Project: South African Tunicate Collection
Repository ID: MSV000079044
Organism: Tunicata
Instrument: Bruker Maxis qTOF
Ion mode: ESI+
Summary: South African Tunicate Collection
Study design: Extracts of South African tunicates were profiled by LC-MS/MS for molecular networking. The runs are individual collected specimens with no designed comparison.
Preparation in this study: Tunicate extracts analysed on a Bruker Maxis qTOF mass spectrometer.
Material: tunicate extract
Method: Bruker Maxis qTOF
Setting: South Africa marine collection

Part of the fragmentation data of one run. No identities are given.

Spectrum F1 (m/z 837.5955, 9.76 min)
{"mz": [168.0756, 184.0738, 185.0761, 186.0819, 413.2666, 653.5417, 828.5396, 833.5836, 834.5995, 835.4948, 835.5972, 835.6846, 837.5956],
 "rel_int": [828, 10000, 728, 768, 576, 576, 586, 1081, 1899, 475, 748, 2141, 2404]}

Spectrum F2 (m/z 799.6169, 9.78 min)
{"mz": [124.9972, 152.0558, 184.0749, 407.3326, 542.3351, 549.4835, 612.5490, 613.5626, 614.5314, 617.5601, 618.5436, 742.5203, 795.5477, 795.6013, 796.5842, 797.5959, 797.6452, 799.6224],
 "rel_int": [994, 651, 10000, 710, 687, 769, 698, 1017, 1017, 1006, 663, 804, 710, 1030, 769, 1207, 734, 911]}

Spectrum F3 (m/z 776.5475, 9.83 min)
{"mz": [168.0800, 184.0735, 185.0775, 593.5388, 772.5294, 772.5956, 774.6343],
 "rel_int": [1787, 10000, 1401, 511, 423, 417, 616]}

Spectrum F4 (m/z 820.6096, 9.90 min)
{"mz": [98.9821, 124.9990, 145.1031, 168.0853, 182.0830, 184.0745, 255.2109, 282.2807, 283.2867, 368.2012, 551.4777, 632.5657, 656.6222, 657.6175, 800.6376, 817.5461, 818.6055, 820.6067],
 "rel_int": [619, 523, 737, 502, 608, 10000, 715, 480, 502, 512, 683, 694, 683, 1238, 747, 640, 1494, 1591]}

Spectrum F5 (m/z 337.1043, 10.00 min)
{"mz": [128.1055, 152.0564, 293.1696, 335.1123, 335.1784, 337.1062],
 "rel_int": [379, 300, 722, 300, 1010, 10000]}

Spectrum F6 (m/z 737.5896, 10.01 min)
{"mz": [163.0783, 168.0815, 181.0493, 184.0739, 207.0654, 235.0637, 253.0718, 254.0747, 271.0824, 339.2889, 359.2610, 381.2947, 383.2075, 495.3297, 496.3275, 702.5391, 734.5772, 735.5937],
 "rel_int": [1489, 1082, 3091, 10000, 1102, 1337, 7144, 1898, 2092, 1653, 1163, 1224, 2163, 1898, 1500, 1346, 2285, 1561]}

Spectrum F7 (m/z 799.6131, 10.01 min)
{"mz": [105.0682, 184.0736, 185.0782, 439.2590, 483.3934, 524.3123, 549.4860, 611.5389, 612.5521, 614.5497, 616.5652, 617.5470, 780.5745, 795.5490, 795.5960, 796.5893, 796.9046, 797.5854],
 "rel_int": [833, 10000, 1708, 970, 888, 1188, 1885, 2637, 1107, 1311, 1216, 1011, 847, 792, 1379, 1147, 874, 1025]}

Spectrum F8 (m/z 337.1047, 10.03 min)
{"mz": [136.1120, 157.1041, 159.0846, 321.2800, 335.1853, 337.1046],
 "rel_int": [524, 543, 579, 389, 633, 10000]}

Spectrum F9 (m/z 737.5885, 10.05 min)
{"mz": [163.0762, 168.0764, 181.0491, 184.0741, 207.0656, 209.0800, 225.0781, 235.0584, 253.0716, 254.0709, 271.0829, 340.2893, 378.2792, 383.2041, 384.2058, 480.3010, 702.5345, 735.6023],
 "rel_int": [3083, 2346, 4172, 10000, 2625, 2817, 1221, 3083, 9214, 1730, 3677, 1257, 1572, 2371, 1246, 1403, 1209, 1294]}

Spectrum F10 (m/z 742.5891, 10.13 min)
{"mz": [153.0501, 157.0993, 163.0702, 174.0004, 184.0748, 185.0770, 206.0791, 214.1710, 235.0718, 253.0681, 254.0687, 272.0829, 312.2973, 384.2135, 738.5461, 739.5293, 740.5534, 742.5934],
 "rel_int": [442, 406, 414, 414, 10000, 820, 406, 435, 518, 1248, 540, 596, 470, 554, 568, 764, 624, 862]}

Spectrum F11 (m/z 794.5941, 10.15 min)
{"mz": [124.9991, 168.0795, 184.0739, 185.0778, 611.5389, 612.5364, 792.5861, 794.5828],
 "rel_int": [570, 853, 10000, 762, 858, 549, 1477, 1855]}

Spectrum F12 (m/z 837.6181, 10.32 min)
{"mz": [124.9992, 181.2307, 184.0739, 204.0873, 252.1922, 495.9314, 651.5361, 680.4375, 834.5845, 835.6816, 837.6152],
 "rel_int": [448, 594, 10000, 448, 565, 585, 419, 555, 1033, 955, 1647]}

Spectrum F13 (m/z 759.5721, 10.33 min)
{"mz": [125.0014, 181.0509, 184.0741, 185.0754, 405.1878, 517.3098, 518.3181, 535.3248, 536.3228, 647.4481, 648.4509, 649.4601, 757.5461, 759.5742],
 "rel_int": [181, 146, 3242, 232, 135, 221, 144, 656, 288, 2130, 583, 267, 167, 10000]}

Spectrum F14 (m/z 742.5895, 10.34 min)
{"mz": [168.0787, 181.0518, 182.0509, 184.0737, 185.0775, 209.0774, 253.0716, 254.0729, 271.0851, 272.0820, 496.3381, 739.5673, 742.5813],
 "rel_int": [486, 939, 556, 10000, 505, 454, 1010, 1010, 626, 492, 492, 422, 1093]}

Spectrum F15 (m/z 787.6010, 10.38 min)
{"mz": [124.9977, 146.9817, 168.0795, 184.0742, 185.0748, 495.2047, 604.5441, 730.4786, 783.5627, 784.5867, 785.5821, 787.5967],
 "rel_int": [641, 456, 677, 10000, 1068, 463, 477, 413, 520, 612, 677, 1567]}

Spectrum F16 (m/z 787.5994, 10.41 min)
{"mz": [111.1240, 158.0903, 168.0772, 182.1607, 184.0736, 185.0718, 341.2892, 361.2795, 393.2669, 502.2918, 604.5193, 754.5533, 771.5969, 783.5756, 784.5809, 785.5900, 786.0579, 787.5944],
 "rel_int": [569, 569, 474, 500, 10000, 672, 491, 706, 491, 836, 465, 551, 508, 569, 1180, 1016, 508, 1688]}

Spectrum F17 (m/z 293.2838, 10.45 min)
{"mz": [95.0864, 97.0623, 135.1172, 137.1003, 153.1234, 178.1243, 181.1604, 191.1447, 193.1197, 195.1758, 221.1200, 277.2612, 291.2275, 291.2716, 293.2848],
 "rel_int": [499, 451, 1027, 365, 470, 480, 393, 442, 566, 442, 461, 595, 442, 873, 10000]}

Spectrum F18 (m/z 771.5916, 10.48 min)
{"mz": [124.9987, 127.1575, 168.0773, 184.0740, 185.0778, 186.0774, 191.1157, 413.2708, 504.3466, 591.5510, 684.5045, 767.5732, 768.5781, 769.5701, 771.6022],
 "rel_int": [971, 634, 525, 10000, 1398, 605, 575, 803, 634, 416, 694, 1239, 654, 793, 2964]}

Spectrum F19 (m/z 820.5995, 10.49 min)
{"mz": [93.0738, 124.9990, 184.0738, 207.9974, 295.1980, 368.1986, 442.3315, 639.6148, 656.6183, 760.5700, 817.5718, 817.6612, 818.5972, 818.6816],
 "rel_int": [696, 1372, 10000, 461, 654, 471, 493, 418, 900, 622, 622, 450, 1383, 847]}

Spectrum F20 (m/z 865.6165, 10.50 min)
{"mz": [147.1225, 152.0564, 184.0728, 220.2175, 253.1563, 486.2356, 611.5452, 685.5517, 763.4339, 862.6350, 863.5685, 863.8029, 865.6212],
 "rel_int": [599, 538, 3311, 579, 640, 589, 589, 670, 416, 883, 416, 558, 10000]}

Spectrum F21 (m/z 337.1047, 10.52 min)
{"mz": [152.0574, 164.8809, 256.2770, 257.2643, 293.1713, 296.7373, 335.2863, 337.1050],
 "rel_int": [325, 418, 325, 564, 272, 392, 352, 10000]}

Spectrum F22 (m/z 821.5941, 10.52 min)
{"mz": [125.0002, 168.0780, 175.1329, 184.0737, 185.0734, 480.3243, 504.3416, 544.3560, 639.5511, 651.4239, 656.6265, 759.5024, 760.5851, 817.6326, 818.6012, 819.5875, 819.6276, 821.5922],
 "rel_int": [893, 573, 728, 10000, 1169, 739, 629, 518, 441, 518, 904, 507, 926, 485, 1036, 1113, 529, 9692]}

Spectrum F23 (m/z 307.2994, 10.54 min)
{"mz": [153.1254, 209.1826, 213.2671, 235.2438, 242.7387, 277.1765, 305.1448, 305.2106, 305.2566, 305.2973, 307.2990],
 "rel_int": [603, 461, 570, 482, 559, 647, 482, 461, 965, 2225, 10000]}

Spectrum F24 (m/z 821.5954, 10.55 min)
{"mz": [124.9979, 146.9846, 163.1488, 181.0468, 184.0740, 185.0782, 227.2165, 281.1730, 286.2927, 585.3231, 610.4679, 657.6381, 802.7763, 818.6025, 819.6016, 819.6668, 819.7684, 821.5928],
 "rel_int": [1663, 652, 758, 1290, 10000, 1104, 758, 745, 851, 798, 811, 917, 784, 1410, 811, 958, 745, 7168]}

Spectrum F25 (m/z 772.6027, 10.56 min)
{"mz": [125.0006, 145.1078, 168.0752, 184.0746, 195.0033, 502.3069, 586.4881, 588.5300, 590.5113, 591.5217, 592.5656, 661.4724, 684.5134, 768.5821, 769.5807, 770.4913, 770.5831, 772.6102],
 "rel_int": [825, 825, 1792, 10000, 868, 939, 825, 1664, 640, 1124, 953, 825, 697, 1124, 1180, 654, 953, 3684]}

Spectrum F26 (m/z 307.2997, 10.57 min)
{"mz": [153.1293, 205.1938, 213.2421, 305.1476, 305.2116, 305.3054, 307.3004],
 "rel_int": [428, 359, 342, 325, 334, 2063, 10000]}

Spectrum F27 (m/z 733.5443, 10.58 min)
{"mz": [152.0516, 181.0505, 181.0869, 184.0740, 191.0684, 207.0636, 225.0775, 235.0605, 253.0721, 271.0830, 325.2741, 339.2893, 340.3094, 383.2035, 466.2908, 495.3383, 729.5778, 733.5397],
 "rel_int": [921, 3496, 1077, 6558, 1066, 1487, 899, 1332, 4307, 2520, 1609, 1443, 1055, 3274, 888, 1376, 921, 10000]}

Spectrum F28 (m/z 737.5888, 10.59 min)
{"mz": [163.0761, 181.0498, 184.0739, 191.0714, 207.0657, 209.0834, 225.0747, 235.0603, 253.0720, 271.0824, 383.2096, 480.3111, 495.3299, 496.3315, 733.5446, 734.5547, 735.5397, 735.5773],
 "rel_int": [3367, 3132, 6353, 1406, 1406, 2244, 1196, 2971, 10000, 4475, 2072, 1467, 2318, 2244, 2257, 2133, 1886, 1431]}

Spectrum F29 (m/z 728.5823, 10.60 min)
{"mz": [147.1129, 181.1611, 184.0741, 185.0784, 253.0773, 337.1050, 338.1057, 388.8236, 404.3057, 413.2649, 427.3796, 559.3428, 685.4296, 723.0048, 725.6304, 726.4020, 726.6065, 728.5839],
 "rel_int": [857, 939, 10000, 980, 789, 2913, 952, 776, 803, 1047, 667, 776, 816, 844, 912, 653, 1157, 2490]}

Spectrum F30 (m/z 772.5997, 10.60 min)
{"mz": [147.0670, 168.0782, 184.0731, 185.0770, 212.0633, 289.2349, 300.2859, 335.1198, 339.3087, 392.9403, 413.2643, 465.3639, 587.5345, 589.5581, 591.5324, 768.5802, 770.5667, 770.6144],
 "rel_int": [649, 852, 10000, 607, 628, 618, 543, 639, 671, 628, 969, 554, 607, 490, 778, 778, 1033, 618]}

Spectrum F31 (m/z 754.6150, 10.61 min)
{"mz": [125.0009, 168.0818, 181.0490, 184.0746, 185.0763, 186.0810, 209.0821, 235.0635, 253.0692, 271.0805, 339.2904, 359.2599, 365.1361, 383.2010, 495.3305, 502.2940, 535.3213, 647.4487],
 "rel_int": [1145, 1559, 2632, 10000, 1299, 1216, 1534, 2208, 2927, 2042, 1287, 1417, 1311, 1287, 2786, 1122, 1877, 4546]}

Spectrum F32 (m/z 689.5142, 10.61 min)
{"mz": [152.0562, 153.0589, 184.0706, 229.1702, 297.2532, 298.0922, 333.1692, 380.3138, 413.2658, 528.5471, 537.5156, 539.5307, 540.5322, 658.4557, 685.5797, 687.4665, 687.5726, 689.5151],
 "rel_int": [2135, 897, 518, 527, 422, 536, 536, 378, 580, 598, 527, 2021, 1011, 571, 466, 606, 422, 10000]}

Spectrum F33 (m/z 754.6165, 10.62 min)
{"mz": [163.0766, 168.0784, 184.0739, 207.0629, 235.0629, 253.0722, 271.0822, 383.2046, 405.1902, 495.3272, 502.2883, 517.4044, 535.3231, 607.4634, 647.4523, 648.4474, 724.5208, 751.6195],
 "rel_int": [1885, 1744, 10000, 1632, 2405, 3433, 2124, 3684, 1322, 3826, 1393, 1350, 2363, 1589, 6611, 1378, 1646, 1702]}

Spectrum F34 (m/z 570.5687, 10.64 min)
{"mz": [135.0903, 238.2565, 240.2701, 266.2873, 305.2934, 307.3036, 331.3120, 332.3132, 333.3220, 549.5130, 550.5187, 551.5303, 553.5475, 554.5482, 555.5476, 567.5262, 568.5501, 570.5696],
 "rel_int": [542, 665, 1313, 488, 1321, 484, 10000, 1945, 525, 1506, 1083, 1227, 1317, 710, 550, 2085, 2010, 2351]}

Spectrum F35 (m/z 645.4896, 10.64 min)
{"mz": [184.0759, 232.2386, 387.1879, 401.3703, 488.3693, 628.5968, 629.6134, 641.6076, 642.4006, 642.4925, 642.5776, 643.4344, 643.9038, 645.4903],
 "rel_int": [910, 640, 629, 696, 685, 427, 663, 843, 640, 820, 551, 887, 506, 10000]}

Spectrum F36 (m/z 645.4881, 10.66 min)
{"mz": [176.1451, 184.0717, 333.1649, 337.1109, 599.9302, 609.9235, 613.5575, 624.5858, 625.5380, 626.5320, 629.5938, 630.5935, 639.4272, 642.5408, 642.5844, 642.8970, 642.9442, 645.4908],
 "rel_int": [829, 1484, 1069, 1016, 789, 762, 628, 1779, 789, 883, 641, 735, 815, 842, 1030, 789, 735, 10000]}

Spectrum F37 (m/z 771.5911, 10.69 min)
{"mz": [124.9959, 131.0874, 135.0332, 183.8264, 184.0745, 185.0770, 187.0220, 251.2427, 533.1705, 587.5205, 588.5350, 590.5081, 605.5716, 607.5696, 628.5579, 767.5749, 768.5836, 769.5956],
 "rel_int": [1046, 851, 713, 655, 10000, 1322, 713, 701, 724, 851, 1104, 586, 552, 747, 885, 1713, 2275, 1506]}

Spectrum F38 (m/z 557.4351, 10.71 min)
{"mz": [121.1035, 173.1098, 184.0687, 317.2983, 318.2976, 319.3139, 320.3090, 331.3090, 488.4123, 537.5117, 538.5090, 538.5227, 539.5266, 554.5447, 555.3908, 555.4644, 555.5351, 557.4382],
 "rel_int": [757, 532, 655, 853, 594, 873, 539, 1194, 655, 2920, 1085, 1276, 518, 921, 573, 1214, 1302, 10000]}

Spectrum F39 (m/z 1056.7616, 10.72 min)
{"mz": [209.1082, 367.1486, 377.1285, 378.1294, 395.1352, 414.1505, 416.1873, 451.2074, 507.2854, 760.5870, 826.5733, 947.5817, 999.7123, 1054.7410, 1056.7706],
 "rel_int": [1405, 984, 1382, 960, 1826, 1171, 1382, 1147, 1405, 1476, 960, 1077, 1476, 2600, 10000]}

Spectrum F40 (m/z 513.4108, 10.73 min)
{"mz": [129.0699, 163.1132, 164.1082, 166.1758, 177.0597, 184.0705, 267.1757, 288.2617, 303.2881, 305.2929, 499.4910, 511.3452, 511.3788, 513.4117],
 "rel_int": [468, 488, 697, 578, 568, 378, 468, 627, 727, 757, 627, 807, 927, 10000]}

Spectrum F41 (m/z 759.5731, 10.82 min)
{"mz": [184.0743, 423.1981, 517.3141, 535.3246, 536.3265, 647.4489, 648.4535, 649.4515, 759.5755],
 "rel_int": [757, 181, 168, 843, 261, 2446, 984, 259, 10000]}

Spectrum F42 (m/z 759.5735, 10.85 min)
{"mz": [184.0742, 405.1882, 423.2007, 517.3100, 535.3221, 536.3245, 647.4484, 648.4515, 649.4579, 759.5746],
 "rel_int": [721, 150, 182, 115, 703, 273, 2554, 950, 229, 10000]}

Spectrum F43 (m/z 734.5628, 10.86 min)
{"mz": [135.0788, 163.0747, 181.0502, 182.0514, 184.0747, 191.0702, 207.0662, 209.0822, 225.0772, 235.0606, 253.0708, 254.0737, 271.0814, 365.1959, 383.2072, 384.2072, 495.3313, 496.3363],
 "rel_int": [1416, 1465, 4395, 977, 2222, 1251, 2032, 1886, 989, 2106, 10000, 1141, 4561, 903, 3882, 1251, 2954, 1263]}

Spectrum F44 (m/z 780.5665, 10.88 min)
{"mz": [115.0770, 122.0954, 168.0807, 184.0744, 185.0785, 359.2585, 361.2729, 597.5217, 768.5951, 777.4901, 777.5531, 777.6502],
 "rel_int": [468, 453, 1365, 10000, 1089, 453, 613, 606, 437, 429, 682, 522]}

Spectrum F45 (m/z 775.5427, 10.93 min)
{"mz": [124.9965, 167.1772, 168.0803, 184.0748, 185.0756, 232.0932, 434.8109, 588.5334, 591.5406, 605.5798, 692.8931, 771.5966, 771.6964, 772.6049, 772.6635, 773.5634, 773.6023, 773.8078],
 "rel_int": [731, 871, 2754, 10000, 1096, 815, 997, 745, 913, 1152, 829, 1475, 604, 1727, 857, 1180, 2205, 745]}

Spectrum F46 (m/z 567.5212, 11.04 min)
{"mz": [238.2548, 240.2674, 300.2900, 305.2932, 331.3094, 332.3145, 333.3242, 359.3435, 549.5169, 550.5161, 551.3192, 551.5298, 552.5328, 553.5447, 554.5488, 565.4409, 565.5099, 567.5259],
 "rel_int": [900, 1931, 830, 760, 9121, 2522, 845, 1257, 2793, 939, 838, 10000, 4731, 1512, 931, 2180, 884, 5073]}

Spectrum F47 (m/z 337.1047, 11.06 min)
{"mz": [126.1033, 135.1163, 149.1096, 149.1361, 152.0573, 153.0433, 189.1356, 252.2317, 265.2675, 283.2261, 289.7390, 293.1697, 303.3690, 321.3187, 335.1825, 335.2917, 335.3333, 337.1053],
 "rel_int": [377, 588, 555, 370, 1415, 311, 476, 575, 344, 324, 396, 430, 390, 839, 482, 654, 1058, 10000]}

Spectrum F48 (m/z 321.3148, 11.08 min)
{"mz": [91.0591, 109.0988, 121.1021, 191.1752, 195.1715, 313.8183, 319.1535, 319.1974, 319.2989, 321.3160],
 "rel_int": [309, 251, 326, 303, 680, 331, 303, 257, 440, 10000]}

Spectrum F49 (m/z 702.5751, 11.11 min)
{"mz": [135.0299, 137.0466, 152.0573, 159.1050, 184.0734, 312.2561, 337.1053, 341.3058, 357.3316, 369.3165, 452.2945, 551.5309, 552.5310, 553.5405, 699.4995, 700.4208, 700.5563, 702.5771],
 "rel_int": [966, 614, 6851, 583, 3008, 765, 704, 513, 634, 553, 604, 7588, 3511, 2183, 493, 654, 594, 10000]}

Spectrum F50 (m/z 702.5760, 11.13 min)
{"mz": [125.0019, 135.0301, 152.0566, 152.1093, 153.0563, 184.0732, 317.3016, 337.1083, 339.2907, 392.2910, 407.3210, 551.5314, 552.5345, 553.5458, 554.5541, 577.4835, 700.5959, 702.5765],
 "rel_int": [955, 789, 5771, 602, 934, 3000, 602, 582, 582, 561, 602, 8579, 2607, 1371, 748, 696, 509, 10000]}

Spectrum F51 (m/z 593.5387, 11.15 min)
{"mz": [107.0592, 262.2519, 266.2826, 267.2807, 331.3134, 332.3153, 357.3240, 359.3423, 360.3486, 492.0197, 555.5096, 575.5355, 576.5302, 577.5441, 579.5682, 580.5507, 591.5167, 593.5389],
 "rel_int": [924, 1088, 1473, 877, 10000, 4048, 877, 3357, 818, 714, 760, 1509, 842, 1193, 2444, 1146, 947, 1672]}

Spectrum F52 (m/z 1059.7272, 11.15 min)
{"mz": [184.0744, 303.1265, 331.1193, 335.2216, 359.1104, 377.1209, 378.1429, 395.1314, 408.2486, 434.1829, 805.5180, 887.5864, 999.7668, 1000.6920, 1000.7453, 1056.7666, 1057.7694, 1059.7258],
 "rel_int": [597, 515, 507, 703, 859, 2502, 573, 662, 564, 720, 507, 523, 564, 744, 580, 4243, 2559, 10000]}

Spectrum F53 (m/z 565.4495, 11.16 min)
{"mz": [331.3126, 551.5302, 552.5313, 563.4353, 565.4513],
 "rel_int": [769, 10000, 1061, 573, 1141]}

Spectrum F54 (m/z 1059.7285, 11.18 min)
{"mz": [305.1451, 313.1109, 331.1158, 359.1087, 377.1237, 378.1264, 379.1351, 395.1357, 403.1239, 451.2078, 999.7065, 1000.7296, 1001.7139, 1055.7554, 1056.7618, 1057.5532, 1057.7633, 1059.7277],
 "rel_int": [440, 417, 501, 957, 1736, 1080, 540, 1157, 393, 880, 1065, 887, 432, 479, 3464, 401, 2639, 10000]}

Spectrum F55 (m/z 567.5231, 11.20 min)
{"mz": [331.3112, 551.5304, 552.5328, 553.5389, 567.5250],
 "rel_int": [1890, 10000, 3186, 540, 7095]}

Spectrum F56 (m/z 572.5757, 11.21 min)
{"mz": [331.3115, 332.3138, 467.4333, 551.5303, 552.5337, 553.5382, 569.5313, 570.5688],
 "rel_int": [2025, 776, 453, 10000, 7729, 2583, 866, 2169]}

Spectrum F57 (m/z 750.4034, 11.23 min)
{"mz": [184.0730, 227.1986, 340.2216, 709.3804, 710.3848, 711.3821, 712.3857, 713.3857, 748.7010],
 "rel_int": [1065, 612, 404, 10000, 6177, 5132, 2764, 475, 443]}

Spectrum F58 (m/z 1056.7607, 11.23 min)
{"mz": [221.0773, 287.1889, 341.0989, 345.0404, 360.1172, 377.1221, 378.1246, 395.1344, 414.1650, 433.1825, 434.1846, 888.5800, 997.7479, 999.7040, 1001.7148, 1053.1465, 1054.7629, 1056.7731],
 "rel_int": [1109, 1109, 1216, 1020, 1306, 6099, 1449, 2646, 1145, 1145, 1270, 1360, 1074, 2075, 1055, 1055, 4705, 10000]}

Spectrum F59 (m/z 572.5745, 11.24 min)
{"mz": [305.2959, 331.3119, 332.3141, 551.5305, 552.5328, 553.5395, 569.5356, 570.5714],
 "rel_int": [438, 1608, 555, 10000, 8101, 2360, 1316, 1907]}

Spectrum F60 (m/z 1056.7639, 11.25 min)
{"mz": [305.1316, 316.1233, 331.1226, 359.1106, 377.1241, 378.1264, 395.1331, 433.1821, 435.1928, 451.1985, 590.8516, 885.5723, 997.8018, 999.6967, 1040.1522, 1054.7485, 1054.8280, 1056.7750],
 "rel_int": [1655, 1473, 2925, 1428, 5986, 1315, 2427, 1179, 1542, 1859, 1428, 1202, 1428, 4897, 1088, 2925, 1428, 10000]}

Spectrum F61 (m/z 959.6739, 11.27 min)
{"mz": [122.9608, 214.1393, 257.0816, 293.1019, 320.0856, 322.0963, 339.1092, 391.2835, 400.3035, 504.2418, 599.2587, 789.5311, 847.5532, 849.5922, 900.6470, 957.6517, 957.7188, 959.6816],
 "rel_int": [737, 927, 614, 1016, 603, 848, 1272, 1183, 681, 781, 759, 591, 815, 591, 681, 659, 1138, 10000]}

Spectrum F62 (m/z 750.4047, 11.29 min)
{"mz": [709.3814, 710.3853, 711.3795, 712.3820],
 "rel_int": [10000, 3831, 4106, 1938]}

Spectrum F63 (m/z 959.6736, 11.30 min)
{"mz": [282.0355, 293.1046, 321.1071, 339.1058, 391.2811, 569.5941, 609.6291, 663.4771, 718.4732, 789.5563, 847.5508, 849.5667, 850.5682, 901.6815, 956.4715, 956.6785, 957.6949, 959.6725],
 "rel_int": [682, 1249, 775, 1410, 1295, 543, 659, 682, 775, 775, 867, 566, 809, 959, 786, 555, 1052, 10000]}

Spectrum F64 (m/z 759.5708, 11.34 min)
{"mz": [152.0591, 184.0760, 236.1617, 269.1665, 517.3186, 535.3217, 536.3311, 624.3647, 647.4478, 648.4584, 649.4583, 714.3745, 755.5490, 756.4023, 757.4604, 757.6356, 757.7371, 759.5760],
 "rel_int": [633, 1876, 456, 456, 594, 1081, 417, 440, 1467, 1830, 432, 888, 533, 448, 587, 448, 456, 10000]}

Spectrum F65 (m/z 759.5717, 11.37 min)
{"mz": [133.1125, 184.0761, 184.1020, 423.2053, 517.3130, 535.3244, 536.3282, 537.3301, 647.4481, 648.4458, 707.2267, 709.4551, 714.3835, 715.3900, 755.6144, 757.5485, 757.6948, 759.5742],
 "rel_int": [465, 938, 479, 649, 839, 1721, 430, 451, 1897, 508, 494, 550, 458, 409, 486, 768, 472, 10000]}

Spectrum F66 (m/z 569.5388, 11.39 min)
{"mz": [331.3120, 551.5312, 552.5336, 553.5364, 567.5255, 569.5381],
 "rel_int": [1266, 10000, 4006, 904, 3992, 553]}

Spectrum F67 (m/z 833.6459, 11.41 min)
{"mz": [184.0770, 300.2920, 340.2511, 465.2567, 509.8643, 671.6196, 829.7667, 830.6548, 831.6725, 831.8017, 833.6488],
 "rel_int": [1318, 634, 746, 510, 771, 622, 734, 622, 933, 734, 10000]}

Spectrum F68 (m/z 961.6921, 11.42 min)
{"mz": [143.9532, 319.0733, 339.1098, 361.1576, 386.2555, 404.3244, 667.0269, 715.4487, 787.5240, 899.6363, 901.6805, 902.6625, 957.7057, 959.5151, 959.6768, 959.7833, 960.1794, 961.6956],
 "rel_int": [776, 1063, 1172, 776, 776, 858, 981, 804, 1281, 776, 886, 735, 735, 1213, 10000, 817, 1499, 8105]}

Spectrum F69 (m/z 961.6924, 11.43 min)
{"mz": [127.1150, 303.0923, 322.2131, 339.1083, 340.1143, 399.1506, 488.3699, 598.9231, 789.5576, 847.5477, 849.5699, 899.6589, 901.6780, 958.6670, 958.7149, 959.6788, 960.1732, 961.6932],
 "rel_int": [787, 1213, 840, 1479, 1147, 840, 906, 840, 920, 880, 1053, 787, 1866, 787, 826, 7896, 1774, 10000]}

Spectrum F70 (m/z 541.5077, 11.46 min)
{"mz": [163.1249, 305.2945, 331.3118, 401.3897, 408.3535, 413.3899, 525.5153, 526.5174, 527.5224, 541.5102],
 "rel_int": [429, 1543, 766, 704, 433, 456, 10000, 4285, 612, 6104]}

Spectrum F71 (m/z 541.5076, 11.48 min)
{"mz": [305.2971, 306.2985, 331.3114, 332.3141, 387.3690, 415.3719, 525.5138, 526.5155, 527.5168, 541.5086],
 "rel_int": [1024, 610, 835, 466, 546, 527, 10000, 4182, 662, 3596]}

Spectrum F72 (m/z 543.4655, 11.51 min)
{"mz": [305.2943, 306.2980, 314.2802, 331.3126, 332.3162, 407.3354, 408.3467, 441.4168, 455.4373, 475.4005, 525.5138, 526.5167, 527.5168, 541.5083, 543.4675],
 "rel_int": [1011, 408, 445, 718, 425, 487, 563, 484, 412, 1331, 10000, 3916, 975, 3484, 4639]}

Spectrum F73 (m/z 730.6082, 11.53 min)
{"mz": [108.0842, 146.9801, 152.0567, 153.0591, 184.0729, 185.0785, 187.0407, 312.1677, 337.1004, 483.8437, 579.5593, 580.5647, 581.5667, 727.5294, 728.5170, 728.5925, 728.6813, 730.6089],
 "rel_int": [647, 658, 4539, 1009, 2456, 1096, 658, 713, 515, 636, 10000, 1525, 1162, 493, 702, 1086, 669, 9717]}

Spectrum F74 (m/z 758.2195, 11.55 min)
{"mz": [147.0658, 149.0459, 167.0571, 184.0757, 221.0839, 225.0455, 239.0976, 281.0536, 299.0629, 341.0216, 355.0701, 359.0291, 415.0379, 429.0914, 503.1082, 535.3230, 647.4468, 758.2169],
 "rel_int": [2781, 4761, 1683, 2096, 2786, 3311, 2219, 2805, 10000, 2534, 2213, 3525, 2373, 1677, 1683, 1763, 3225, 6431]}
